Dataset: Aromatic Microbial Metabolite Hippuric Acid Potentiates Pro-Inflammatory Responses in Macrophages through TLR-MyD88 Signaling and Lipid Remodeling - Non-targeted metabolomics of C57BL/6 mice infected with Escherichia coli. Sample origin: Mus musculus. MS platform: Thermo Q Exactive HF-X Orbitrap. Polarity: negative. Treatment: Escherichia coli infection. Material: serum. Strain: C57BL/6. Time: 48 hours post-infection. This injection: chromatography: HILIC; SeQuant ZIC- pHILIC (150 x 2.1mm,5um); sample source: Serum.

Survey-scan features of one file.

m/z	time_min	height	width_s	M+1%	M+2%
302.0552	9.02	2.4e5	9	-	-
516.1213	9.02	2.3e5	7	-	-
257.0779	9.02	2.1e5	9	-	-
111.0087	9.04	5.3e5	30	-	-
649.1958	9.04	3.1e5	8	-	-
710.8178	9.04	3.0e5	10	71	-
142.4978	9.04	2.8e5	11	-	-
319.0271	9.06	1.2e6	11	-	-
167.0437	9.06	9.0e5	13	9	-
116.0352	9.06	7.1e5	9	-	-
506.0449	9.06	7.0e5	9	18	-
492.1452	9.06	6.1e5	8	23	-
274.1047	9.06	5.9e5	8	-	-
262.0569	9.06	5.8e5	12	-	-
214.0487	9.06	5.4e5	8	-	-
124.0403	9.06	4.4e5	141	-	-
186.0408	9.06	3.6e5	8	-	-
428.0673	9.06	3.5e5	9	-	-
99.0087	9.06	2.2e5	30	-	-
528.0272	9.06	2.0e5	7	-	-
313.1132	9.08	3.0e6	8	10	-
87.0088	9.08	3.0e6	17	4	-
151.0625	9.08	1.5e6	3	-	-
291.1312	9.08	1.3e6	8	11	-
493.1201	9.08	2.5e5	8	-	-
227.0440	9.08	2.3e5	9	-	-
102.0560	9.10	3.6e6	4	-	-
147.0489	9.10	2.3e6	4	3	-
356.1500	9.10	4.1e5	11	14	-
125.0355	9.10	2.6e5	10	-	-
146.0417	9.10	2.4e5	7	-	-
144.0667	9.12	8.1e5	9	-	-
170.0458	9.12	4.4e5	9	-	-
101.0720	9.12	3.8e5	9	-	-
327.0130	9.12	2.5e5	10	-	-
336.0791	9.12	2.5e5	8	-	-
131.0008	9.12	2.4e5	7	-	-
334.1257	9.12	2.0e5	8	-	-
152.0596	9.14	3.4e6	6	-	-
314.0971	9.14	1.1e6	8	12	-
146.0584	9.14	7.0e5	6	-	-
263.0091	9.14	6.1e5	9	-	-
660.2936	9.14	5.0e5	9	53	-
336.8986	9.14	5.0e5	47	-	-
323.0286	9.14	3.3e5	9	-	-
306.0768	9.14	3.2e5	16	-	-
439.8594	9.14	2.5e5	11	79	-
835.2862	9.14	2.2e5	13	38	-
306.0827	9.14	2.1e5	12	-	-
91.0221	9.16	2.5e6	34	-	-
174.9566	9.16	2.2e6	17	-	-
129.0322	9.16	5.0e5	10	-	-
231.0623	9.16	4.6e5	9	-	-
106.0694	9.16	2.8e5	9	-	-
133.0520	9.16	2.8e5	8	-	-
315.0942	9.16	2.6e5	9	-	-
348.0349	9.16	2.3e5	9	-	-
143.1078	9.17	1.8e6	9	-	-
315.0812	9.17	5.9e5	8	-	-
238.0390	9.17	2.7e5	8	-	-
250.0197	9.17	2.3e5	9	-	-
245.9712	9.17	2.0e5	9	-	-
124.0073	9.19	3.2e6	5	-	-
190.0180	9.19	7.1e5	11	-	-
103.0530	9.19	6.8e5	9	-	-
252.0185	9.19	6.6e5	10	-	-
167.0211	9.19	3.4e5	4	-	-
188.1040	9.19	2.3e5	9	-	-
316.0781	9.19	2.2e5	7	-	-
96.9697	9.21	1.4e6	28	-	-
321.1304	9.21	7.7e5	10	13	-
213.0171	9.21	6.2e5	12	-	-
243.0623	9.21	5.2e5	8	-	-
261.0729	9.21	4.4e5	8	-	-
175.0472	9.21	3.7e5	9	-	-
342.0919	9.21	2.5e5	8	-	-
157.1234	9.23	2.1e6	17	-	-
101.0608	9.23	1.2e6	6	8	-
247.0936	9.23	8.0e5	9	11	-
171.0064	9.23	7.8e5	8	-	-
78.9590	9.23	6.8e5	5	-	-
168.0278	9.23	6.1e5	9	-	-
103.9989	9.23	5.8e5	149	-	-
320.0112	9.23	4.9e5	9	-	-
204.0514	9.23	2.9e5	9	-	-
390.9816	9.23	2.8e5	25	-	-
372.9709	9.23	2.8e5	23	-	-
173.0026	9.25	1.7e6	9	6	4
76.9700	9.25	9.9e5	20	-	-
304.1151	9.25	8.9e5	9	11	-
276.0660	9.25	5.8e5	10	12	-
236.9294	9.27	2.6e6	5	-	-
160.0615	9.27	2.2e6	3	-	-
267.0723	9.27	1.0e6	9	9	-
265.0831	9.27	5.4e5	8	10	-
193.0354	9.29	1.4e6	8	8	7
101.0608	9.29	1.3e6	10	-	-
87.0451	9.29	9.4e5	5	-	-
170.9970	9.29	5.4e5	33	-	-
264.0409	9.29	3.4e5	11	-	-
